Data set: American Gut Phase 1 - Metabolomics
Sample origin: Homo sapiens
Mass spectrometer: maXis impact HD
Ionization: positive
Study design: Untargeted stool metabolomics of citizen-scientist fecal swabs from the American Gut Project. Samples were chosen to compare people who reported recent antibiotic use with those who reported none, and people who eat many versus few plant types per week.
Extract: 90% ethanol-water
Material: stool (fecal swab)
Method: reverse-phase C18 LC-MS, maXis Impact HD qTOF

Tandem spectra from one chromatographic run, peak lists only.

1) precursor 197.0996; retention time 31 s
81.0328 / 236, 82.0364 / 100, 83.0509 / 220, 96.0452 / 1000, 97.0472 / 59, 101.0594 / 412, 107.0525 / 46, 110.0605 / 67
112.9759 / 30, 124.0489 / 38, 127.0522 / 30, 129.0726 / 43, 148.0968 / 37, 152.0682 / 37, 154.0577 / 43, 161.9839 / 30
168.0712 / 60, 169.0710 / 31, 172.9529 / 29, 173.0798 / 35, 177.0664 / 42, 178.0414 / 27, 179.0775 / 27, 191.0238 / 22
195.2055 / 22, 197.1019 / 630

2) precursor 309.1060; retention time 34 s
121.0665 / 62, 126.0560 / 108, 150.0623 / 97, 163.0658 / 108, 163.1523 / 111, 174.0526 / 104, 175.0223 / 76, 182.0791 / 111
189.0455 / 115, 190.9838 / 94, 211.0345 / 122, 219.0864 / 76, 221.0335 / 87, 221.0922 / 66, 222.0622 / 69, 231.0606 / 122
234.9019 / 139, 240.9559 / 76, 255.7738 / 69, 257.0211 / 69, 260.0854 / 80, 263.1017 / 111, 265.1069 / 73, 270.9885 / 69
283.0492 / 83, 291.1063 / 59, 293.1181 / 83, 299.0869 / 104, 300.0889 / 118, 307.1382 / 215, 309.1021 / 1000

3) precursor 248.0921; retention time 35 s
129.1117 / 73, 130.0873 / 86, 141.0324 / 73, 144.1031 / 71, 145.0187 / 53, 147.0725 / 104, 151.0309 / 63, 151.0660 / 58
153.0613 / 43, 156.0764 / 83, 158.1204 / 68, 160.0391 / 71, 188.0936 / 56, 202.0877 / 53, 207.0162 / 88, 218.9904 / 68
220.9582 / 101, 230.1048 / 71, 231.0780 / 61, 232.0946 / 68, 248.0938 / 1000

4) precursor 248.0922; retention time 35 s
99.0941 / 61, 102.9715 / 50, 119.0882 / 74, 121.0659 / 70, 126.0888 / 54, 144.1026 / 50, 151.0652 / 77, 152.0722 / 54
157.0836 / 43, 158.0963 / 111, 172.1337 / 72, 177.9811 / 68, 183.1041 / 65, 184.1320 / 56, 186.0761 / 50, 186.0934 / 106
201.1087 / 111, 202.0832 / 72, 204.0717 / 56, 212.1261 / 52, 216.0259 / 43, 219.0503 / 47, 220.0892 / 74, 222.0248 / 47
230.0853 / 63, 230.1114 / 54, 231.0876 / 86, 233.9471 / 102, 239.0890 / 38, 248.0928 / 1000

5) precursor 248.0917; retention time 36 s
86.0959 / 48, 93.0529 / 61, 114.0900 / 48, 126.0570 / 36, 128.0160 / 57, 129.0581 / 40, 131.9711 / 45, 139.0399 / 52
143.0735 / 62, 144.1026 / 109, 151.0631 / 29, 152.0680 / 54, 158.0935 / 43, 167.0229 / 61, 175.0402 / 40, 177.0746 / 38
181.0426 / 83, 183.0684 / 29, 184.0815 / 73, 186.0603 / 40, 186.0932 / 36, 188.0811 / 28, 194.9729 / 38, 201.0450 / 55
202.0912 / 28, 205.0359 / 33, 208.8999 / 33, 212.0352 / 40, 214.0719 / 50, 225.1912 / 85, 227.1041 / 66, 229.0160 / 35
230.1086 / 42, 232.9025 / 47, 248.0903 / 1000

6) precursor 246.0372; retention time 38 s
116.0733 / 60, 126.0999 / 65, 129.0931 / 60, 134.0604 / 45, 136.9546 / 65, 143.0872 / 50, 144.0992 / 73, 157.0341 / 55
162.0446 / 40, 167.0718 / 93, 175.9786 / 58, 180.0779 / 48, 200.0933 / 48, 200.1790 / 93, 209.0447 / 78, 209.0775 / 68
211.0837 / 90, 227.0811 / 55, 246.0387 / 1000

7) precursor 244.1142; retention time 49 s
123.0436 / 37, 127.0473 / 50, 130.8850 / 77, 147.0770 / 59, 153.0875 / 55, 168.1335 / 37, 169.0266 / 63, 169.1242 / 55
180.1114 / 42, 191.0331 / 112, 192.9993 / 42, 195.0615 / 37, 200.0672 / 59, 211.0154 / 37, 226.1217 / 68, 229.0611 / 46
233.0735 / 50, 244.1162 / 1000

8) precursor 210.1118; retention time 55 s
100.9919 / 58, 101.0575 / 105, 103.0361 / 135, 110.0622 / 193, 119.0508 / 83, 125.0835 / 65, 126.0279 / 100, 128.0484 / 50
136.0781 / 58, 139.9811 / 60, 148.1110 / 53, 161.8605 / 65, 165.0689 / 60, 166.9794 / 73, 175.0986 / 90, 186.0670 / 73
187.8887 / 53, 192.0543 / 78, 192.0901 / 78, 192.9249 / 50, 196.9722 / 70, 210.1103 / 1000

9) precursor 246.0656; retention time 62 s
85.0637 / 437, 100.0807 / 310, 118.0938 / 437, 124.0874 / 423, 190.9061 / 282, 193.0363 / 338, 193.1191 / 352, 223.0649 / 324
246.0684 / 1000

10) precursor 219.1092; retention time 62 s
86.0463 / 144, 130.0535 / 94, 147.0642 / 115, 148.0223 / 68, 149.0453 / 162, 154.9415 / 68, 164.0225 / 71, 175.0258 / 91
181.0030 / 91, 182.0147 / 124, 188.9373 / 82, 190.9575 / 94, 191.0540 / 65, 193.0669 / 153, 217.1047 / 1000, 219.1077 / 533

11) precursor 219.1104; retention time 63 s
114.0895 / 103, 155.0719 / 107, 177.0081 / 103, 177.0442 / 117, 190.7944 / 164, 194.9400 / 206, 195.0089 / 89, 195.9447 / 149
202.1174 / 89, 207.0413 / 89, 213.9881 / 206, 217.1050 / 878, 219.1077 / 1000

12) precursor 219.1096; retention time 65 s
96.0433 / 87, 128.9681 / 106, 130.9996 / 138, 134.9751 / 67, 135.0474 / 103, 139.0180 / 87, 141.0502 / 96, 151.0465 / 67
158.0932 / 77, 168.9245 / 61, 175.0127 / 51, 194.9542 / 74, 213.9822 / 125, 217.0434 / 54, 217.1038 / 1000, 217.2086 / 93
219.1056 / 532

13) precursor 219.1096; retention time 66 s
83.0061 / 66, 83.0356 / 96, 91.0525 / 69, 125.9813 / 82, 149.0125 / 76, 177.0135 / 69, 178.1267 / 102, 190.0375 / 129
200.0965 / 79, 202.0877 / 73, 203.0219 / 119, 214.0158 / 73, 217.1066 / 1000, 219.1091 / 686

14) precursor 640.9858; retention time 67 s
199.0839 / 453, 228.9062 / 434, 255.0698 / 528, 290.9319 / 434, 343.0897 / 434, 366.0140 / 566, 399.1397 / 321, 453.1221 / 415
459.0828 / 566, 476.0625 / 490, 491.5294 / 396, 497.0058 / 434, 501.0570 / 340, 501.1090 / 302, 540.0100 / 358, 542.0009 / 509
548.9542 / 358, 552.7565 / 358, 559.5214 / 528, 582.0163 / 396, 595.3125 / 396, 602.0190 / 1000

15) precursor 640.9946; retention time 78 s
81.0324 / 875, 174.8847 / 667, 235.0960 / 417, 249.1026 / 458, 303.8917 / 333, 307.0430 / 417, 344.9966 / 1000, 370.9995 / 500
382.9370 / 750, 423.7451 / 479, 435.9821 / 500, 462.0626 / 417, 471.5371 / 458, 473.2797 / 854, 501.9914 / 333, 514.1313 / 562
527.3818 / 729, 602.0157 / 438, 640.9971 / 479

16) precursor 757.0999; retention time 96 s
126.0271 / 86, 136.0545 / 136, 136.0718 / 213, 197.0624 / 52, 316.9431 / 65, 339.2173 / 65, 358.0796 / 56, 394.0103 / 89
394.7541 / 56, 394.8216 / 83, 408.0405 / 102, 413.4324 / 83, 413.9675 / 62, 414.2422 / 71, 438.0568 / 65, 446.9812 / 49
449.2807 / 83, 487.0270 / 52, 504.8637 / 77, 515.6185 / 117, 519.1868 / 83, 540.9984 / 68, 541.2425 / 127, 569.7449 / 77
598.9464 / 71, 606.0966 / 71, 621.9847 / 59, 644.0087 / 1000, 645.0074 / 145, 653.7853 / 93, 664.6710 / 68, 691.3046 / 65
722.0764 / 62, 730.9297 / 93, 731.8831 / 52, 749.9107 / 86

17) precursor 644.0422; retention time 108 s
242.0246 / 180, 246.9716 / 170, 266.9263 / 230, 289.9399 / 340, 296.9460 / 320, 369.1429 / 250, 469.5116 / 220, 484.1398 / 340
509.9577 / 270, 521.9822 / 240, 600.1389 / 220, 602.0231 / 520, 606.3752 / 160, 606.9895 / 220, 611.9849 / 380, 627.2091 / 300
641.0022 / 1000

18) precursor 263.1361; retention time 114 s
90.9470 / 27, 149.0180 / 24, 155.9723 / 26, 158.9937 / 22, 162.0883 / 19, 177.1152 / 38, 194.0814 / 18, 206.0739 / 20
211.0067 / 24, 223.0764 / 20, 226.8804 / 25, 245.0097 / 19, 245.0825 / 23, 253.1499 / 33, 260.2482 / 15, 261.0522 / 15
261.1302 / 1000, 263.1351 / 455

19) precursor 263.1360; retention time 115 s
87.0022 / 11, 193.0637 / 16, 219.1105 / 15, 223.0593 / 15, 225.0428 / 11, 261.1315 / 1000, 261.2433 / 13, 263.1350 / 262

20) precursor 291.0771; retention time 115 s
97.0640 / 125, 105.0777 / 100, 115.0053 / 190, 122.0655 / 76, 131.0463 / 76, 133.0112 / 66, 142.9663 / 86, 159.0356 / 97
165.0528 / 86, 167.0707 / 83, 179.0006 / 69, 181.0967 / 76, 182.0828 / 93, 195.0523 / 221, 201.0798 / 86, 206.0075 / 69
207.0586 / 93, 208.1333 / 76, 217.0833 / 100, 223.0196 / 90, 225.1044 / 66, 227.1312 / 83, 228.0644 / 80, 228.0895 / 114
230.1379 / 83, 231.0702 / 73, 232.0903 / 83, 243.9821 / 121, 247.0422 / 69, 248.0932 / 125, 249.0442 / 104, 249.0701 / 93
254.1028 / 66, 289.0893 / 1000, 289.1267 / 66, 291.0784 / 661

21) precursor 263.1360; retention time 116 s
261.1306 / 1000, 263.1361 / 265

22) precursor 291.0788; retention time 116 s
115.0092 / 74, 116.0750 / 55, 123.0477 / 74, 133.0176 / 55, 145.0700 / 66, 152.9308 / 55, 153.0695 / 55, 165.0525 / 84
178.0431 / 42, 179.0013 / 61, 182.0603 / 61, 185.0896 / 69, 195.0458 / 50, 207.0473 / 161, 208.9890 / 69, 216.1185 / 50
221.0675 / 77, 225.0960 / 58, 232.0872 / 69, 233.0699 / 103, 239.0801 / 63, 243.0715 / 58, 247.0852 / 150, 265.0920 / 119
266.0909 / 74, 266.8956 / 111, 266.9207 / 63, 271.1031 / 58, 274.0760 / 45, 275.1226 / 42, 276.1161 / 53, 277.0953 / 58
289.0892 / 942, 291.0808 / 1000

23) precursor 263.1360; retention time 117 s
122.0706 / 14, 131.0331 / 15, 133.0159 / 12, 151.0088 / 13, 163.0459 / 15, 168.0831 / 16, 170.1001 / 11, 177.0449 / 12
193.0634 / 11, 261.1302 / 1000, 263.1363 / 275

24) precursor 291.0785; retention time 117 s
117.0575 / 49, 130.0441 / 39, 133.0149 / 30, 163.0044 / 40, 165.0661 / 33, 177.0460 / 102, 179.0037 / 36, 181.0531 / 43
184.0915 / 61, 187.0501 / 33, 190.0493 / 31, 227.2024 / 39, 229.0865 / 66, 230.0768 / 33, 244.1228 / 46, 244.1478 / 51
247.0880 / 30, 249.0484 / 45, 265.0988 / 39, 266.0990 / 45, 271.1115 / 37, 272.1317 / 24, 273.0967 / 46, 288.9499 / 31
289.0897 / 1000, 289.1568 / 27, 291.0792 / 360

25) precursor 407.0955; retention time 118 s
113.0556 / 78, 121.0616 / 60, 149.0031 / 57, 166.0663 / 49, 211.0424 / 52, 217.1143 / 99, 220.0799 / 49, 229.0587 / 55
235.1054 / 73, 239.0857 / 44, 257.1232 / 81, 275.9722 / 60, 277.1021 / 62, 280.1107 / 68, 287.1541 / 42, 293.0889 / 57
294.1814 / 52, 330.9808 / 55, 337.1963 / 62, 338.2126 / 125, 339.0428 / 60, 339.2155 / 65, 341.2395 / 55, 355.1536 / 99
378.8113 / 73, 386.9629 / 60, 388.1495 / 57, 389.1640 / 47, 390.1639 / 122, 393.0752 / 47, 399.8362 / 52, 405.0687 / 138
405.1773 / 130, 405.2092 / 109, 407.1001 / 1000

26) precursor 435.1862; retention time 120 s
86.0722 / 92, 162.0926 / 67, 195.0473 / 63, 210.9574 / 79, 211.0562 / 83, 214.0513 / 108, 219.0017 / 102, 226.0149 / 89
229.0226 / 108, 238.1826 / 67, 257.0706 / 76, 260.0877 / 54, 261.0678 / 83, 269.0626 / 76, 281.0564 / 86, 283.3134 / 83
287.0450 / 70, 287.1123 / 162, 310.1112 / 92, 324.9643 / 63, 327.1302 / 95, 332.8176 / 70, 337.2090 / 67, 361.1426 / 60
363.1498 / 114, 371.0453 / 76, 372.1362 / 79, 381.2402 / 92, 383.0642 / 136, 416.1277 / 63, 416.9615 / 73, 418.1719 / 83
420.1071 / 83, 421.9700 / 57, 424.2734 / 67, 435.1800 / 1000

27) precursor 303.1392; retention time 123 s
87.0460 / 75, 114.9530 / 138, 138.0385 / 75, 142.0716 / 56, 152.0747 / 66, 161.1032 / 105, 188.0676 / 66, 196.0635 / 92
219.1205 / 134, 246.0659 / 95, 250.9281 / 66, 251.8865 / 72, 254.0095 / 56, 260.1619 / 92, 262.1120 / 121, 263.0568 / 98
270.0435 / 66, 271.0807 / 69, 291.0522 / 95, 299.0220 / 66, 301.0681 / 72, 301.1305 / 171, 301.1662 / 269, 301.2130 / 66
303.1371 / 1000

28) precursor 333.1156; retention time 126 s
82.0506 / 77, 124.0737 / 83, 128.0665 / 80, 135.8524 / 77, 139.9924 / 51, 157.0825 / 51, 170.0635 / 86, 173.0817 / 109
180.9295 / 86, 181.1575 / 64, 186.0877 / 89, 194.0057 / 73, 210.9100 / 73, 227.2031 / 73, 230.1288 / 51, 232.0347 / 70
232.0899 / 169, 245.0362 / 51, 248.0889 / 54, 250.9368 / 54, 268.0013 / 54, 276.0976 / 128, 281.0725 / 96, 297.1324 / 77
314.1888 / 61, 315.1004 / 144, 315.1441 / 83, 320.7307 / 61, 331.0795 / 70, 331.1511 / 118, 333.1205 / 1000

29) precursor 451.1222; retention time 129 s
76.9076 / 36, 81.0367 / 27, 136.0710 / 32, 169.0591 / 29, 177.0549 / 38, 197.9528 / 23, 199.0961 / 39, 221.0682 / 47
223.0681 / 30, 244.0665 / 34, 264.0598 / 33, 275.0334 / 37, 276.1578 / 27, 283.1171 / 28, 291.0123 / 41, 292.1533 / 31
294.1439 / 21, 297.0218 / 28, 303.1464 / 28, 313.2537 / 38, 326.9874 / 27, 331.1717 / 156, 338.1217 / 24, 352.1244 / 23
357.9924 / 30, 361.0738 / 47, 371.1310 / 23, 375.8534 / 22, 380.1712 / 27, 407.0336 / 22, 414.1512 / 44, 431.1276 / 30
431.2268 / 32, 449.0956 / 34, 449.1695 / 69, 451.1208 / 1000

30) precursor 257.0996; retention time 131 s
83.0502 / 20, 86.0602 / 23, 94.0519 / 17, 109.1047 / 30, 110.0586 / 27, 140.0553 / 21, 148.0704 / 25, 159.0744 / 19
185.0610 / 31, 186.9187 / 19, 192.0605 / 22, 202.0540 / 27, 203.0466 / 20, 205.0192 / 30, 207.0009 / 25, 208.0372 / 39
210.9913 / 24, 212.0903 / 20, 230.0669 / 23, 238.0552 / 21, 239.1467 / 66, 252.9467 / 19, 254.2849 / 27, 257.0986 / 1000

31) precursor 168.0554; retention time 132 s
84.9608 / 143, 85.9631 / 21, 102.0513 / 66, 102.9727 / 46, 113.0327 / 44, 118.0371 / 30, 121.0756 / 30, 125.0631 / 44
126.0387 / 78, 128.0396 / 29, 132.9744 / 29, 135.0485 / 35, 139.0535 / 69, 141.1070 / 40, 144.0001 / 35, 145.0168 / 78
146.0408 / 125, 148.0564 / 120, 149.0221 / 48, 149.9662 / 43, 154.0589 / 47, 155.0493 / 88, 155.1664 / 22, 162.0126 / 35
163.0125 / 33, 165.9801 / 29, 168.0551 / 1000

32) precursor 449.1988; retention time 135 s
81.0750 / 51, 89.0587 / 55, 125.0710 / 57, 134.1070 / 36, 137.0901 / 33, 145.0910 / 43, 228.1864 / 57, 249.1497 / 43
250.1391 / 33, 252.1315 / 46, 260.1135 / 33, 267.2757 / 55, 269.0276 / 32, 279.0349 / 41, 281.1480 / 40, 314.0596 / 55
325.0590 / 33, 328.0477 / 30, 329.9892 / 43, 355.1319 / 46, 368.0433 / 49, 379.0092 / 40, 386.7311 / 33, 389.1596 / 57
401.8430 / 30, 407.0888 / 30, 411.1520 / 49, 414.0791 / 36, 419.2878 / 35, 430.1631 / 36, 432.1756 / 48, 437.1733 / 33
438.6812 / 49, 442.0253 / 41, 447.1821 / 54, 449.2000 / 1000

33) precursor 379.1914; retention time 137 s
133.1038 / 467, 136.0765 / 550, 141.0695 / 434, 144.0525 / 350, 148.9773 / 500, 172.9989 / 400, 177.0521 / 400, 178.1088 / 384
182.0789 / 484, 192.1006 / 484, 195.0931 / 350, 200.1336 / 350, 221.0908 / 350, 223.1432 / 317, 230.0948 / 484, 232.0751 / 350
237.1491 / 334, 245.1289 / 350, 247.0910 / 317, 255.2297 / 384, 271.0463 / 334, 283.1333 / 384, 289.0998 / 350, 291.0866 / 600
296.0828 / 400, 302.1405 / 384, 312.1400 / 417, 326.1143 / 517, 352.9895 / 667, 354.0946 / 550, 360.1548 / 417, 363.1740 / 400
365.1317 / 334, 377.1014 / 384, 377.1440 / 1000, 377.2026 / 500

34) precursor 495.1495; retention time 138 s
127.0867 / 21, 146.0581 / 19, 149.0182 / 36, 150.0909 / 31, 171.0653 / 29, 210.0864 / 32, 215.0763 / 21, 226.0907 / 29
232.9832 / 24, 235.1278 / 27, 237.0609 / 24, 243.1168 / 21, 273.0784 / 20, 287.1453 / 20, 293.1190 / 27, 295.0836 / 32
296.9599 / 39, 304.1170 / 23, 317.7090 / 24, 324.1084 / 22, 340.1238 / 20, 342.6850 / 29, 347.1682 / 19, 366.9916 / 20
375.1992 / 93, 376.2051 / 70, 393.2051 / 19, 395.1738 / 19, 409.1853 / 19, 413.1873 / 40, 437.1524 / 21, 474.5441 / 25
483.0016 / 22, 486.1184 / 27, 493.2186 / 20, 495.1465 / 1000

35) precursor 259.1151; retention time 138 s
86.0981 / 47, 102.0554 / 50, 120.0806 / 89, 123.0093 / 97, 152.0754 / 99, 153.0891 / 55, 158.1345 / 50, 160.0654 / 81
165.0893 / 76, 165.1183 / 73, 174.0721 / 107, 197.0528 / 57, 200.0710 / 76, 210.0768 / 107, 212.1091 / 65, 216.1199 / 70
241.1534 / 86, 242.1032 / 57, 246.9111 / 60, 259.1151 / 1000

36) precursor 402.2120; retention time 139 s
115.9556 / 46, 123.1165 / 67, 126.0891 / 56, 133.9694 / 65, 142.0514 / 56, 145.0466 / 146, 160.0375 / 67, 160.0755 / 60
161.0027 / 63, 179.0677 / 58, 199.0864 / 58, 202.1043 / 399, 203.1136 / 102, 209.1409 / 100, 230.0827 / 60, 250.1122 / 44
319.0538 / 49, 330.0901 / 44, 333.0106 / 46, 341.0469 / 56, 344.0688 / 46, 348.0532 / 56, 349.9704 / 79, 358.1915 / 44
365.1185 / 53, 368.0211 / 109, 372.2471 / 49, 377.0052 / 72, 379.9723 / 118, 381.4529 / 58, 382.2073 / 77, 383.1613 / 46
386.1915 / 84, 400.1666 / 111, 400.2122 / 49, 402.2138 / 1000

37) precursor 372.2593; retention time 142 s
85.0345 / 53, 89.0606 / 136, 103.0146 / 39, 103.0384 / 65, 104.1017 / 55, 119.0504 / 39, 128.0518 / 37, 131.0877 / 47
133.0835 / 103, 142.1225 / 42, 147.0677 / 35, 177.1108 / 147, 189.0788 / 50, 195.0673 / 62, 195.1281 / 37, 200.0825 / 46
208.0218 / 43, 211.1398 / 37, 221.0342 / 40, 283.1722 / 58, 289.9506 / 43, 293.1023 / 44, 308.1437 / 47, 321.8613 / 65
327.1969 / 598, 328.1212 / 37, 328.2063 / 86, 337.1517 / 164, 341.1631 / 51, 346.1933 / 36, 349.0357 / 39, 351.1630 / 73
355.1565 / 62, 360.8935 / 39, 370.2006 / 39, 372.2591 / 1000

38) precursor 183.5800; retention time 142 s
77.0074 / 29, 97.9683 / 45, 98.0340 / 29, 113.0387 / 35, 126.0453 / 118, 131.0542 / 30, 131.9728 / 35, 139.0515 / 330
145.0188 / 72, 147.0458 / 31, 148.0364 / 52, 148.0572 / 383, 152.0616 / 59, 161.0018 / 27, 161.0648 / 1000, 163.0268 / 155
172.0399 / 29, 177.9792 / 46, 181.0363 / 116

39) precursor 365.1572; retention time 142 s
305.1575 / 83, 306.1602 / 16, 363.1628 / 1000, 365.1591 / 145

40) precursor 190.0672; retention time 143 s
117.0393 / 25, 126.0438 / 104, 127.1111 / 34, 128.0526 / 34, 139.0476 / 31, 141.0479 / 34, 146.0439 / 22, 148.0605 / 34
149.9489 / 26, 151.0099 / 30, 159.0475 / 45, 159.9725 / 58, 161.0663 / 182, 162.0636 / 20, 163.0280 / 65, 168.0563 / 52
177.0057 / 27, 181.0418 / 28, 190.0666 / 1000
